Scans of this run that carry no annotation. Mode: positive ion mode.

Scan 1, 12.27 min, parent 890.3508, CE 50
'419.2163','636'
'421.2014','571'
'473.4184','600'
'475.2384','677'
'495.0959','713'
'521.2717','697'
'555.0623','654'
'566.4307','736'
'634.5428','855'
'654.3553','943'
'655.3503','999'
'699.9349','666'
'711.5170','674'
'718.4055','678'

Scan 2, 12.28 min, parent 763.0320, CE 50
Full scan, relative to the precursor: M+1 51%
'94.0752','522'
'94.2025','485'
'127.0777','498'
'136.0619','999'
'248.3249','511'

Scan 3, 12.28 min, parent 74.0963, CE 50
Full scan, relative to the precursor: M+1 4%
'46.0651','107'
'74.0964','999'

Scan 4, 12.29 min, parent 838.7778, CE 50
'100.9030','765'
'166.9081','769'
'193.0105','700'
'312.6892','736'
'339.2410','720'
'373.7266','767'
'374.3523','999'
'383.2323','692'
'393.2585','656'
'561.8996','837'
'598.1210','798'
'809.5394','908'

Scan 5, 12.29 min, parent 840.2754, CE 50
'108.9522','805'
'392.0185','999'
'568.2923','928'
'828.7062','978'

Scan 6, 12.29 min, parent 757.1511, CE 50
'84.0808','765'
'86.0964','309'
'110.0716','999'
'120.0811','381'
'129.1034','382'
'265.1324','288'
'419.4909','297'

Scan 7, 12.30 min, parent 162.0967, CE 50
'87.0737','123'
'98.0614','65'
'100.0771','84'
'115.0880','999'
'162.0969','141'

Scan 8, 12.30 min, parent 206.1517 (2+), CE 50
'54.9564','96'
'57.3651','91'
'58.0652','389'
'60.0809','117'
'70.0651','129'
'70.2887','109'
'84.0525','90'
'84.0810','327'
'206.1517','999'
'241.1567','91'
'402.7396','108'

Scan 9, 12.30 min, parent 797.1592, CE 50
'571.3284','999'

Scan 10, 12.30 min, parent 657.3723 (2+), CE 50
'167.2975','809'
'185.1640','999'
'330.7954','828'
'332.4924','938'
'485.9754','796'

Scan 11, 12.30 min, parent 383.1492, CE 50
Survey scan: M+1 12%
'56.9567','402'
'95.0333','391'
'108.0556','493'
'127.0321','999'
'255.9372','437'
'280.0879','505'
'339.1571','521'

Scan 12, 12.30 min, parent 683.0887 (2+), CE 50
'228.4233','999'
'1080.5914','683'

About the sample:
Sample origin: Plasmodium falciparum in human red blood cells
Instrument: Thermo Orbitrap Exploris 240
Material: red blood cells
Time: 8 h
Treatment: vehicle (DMSO)
Health: infected
Strain: PfD7-GFP
Run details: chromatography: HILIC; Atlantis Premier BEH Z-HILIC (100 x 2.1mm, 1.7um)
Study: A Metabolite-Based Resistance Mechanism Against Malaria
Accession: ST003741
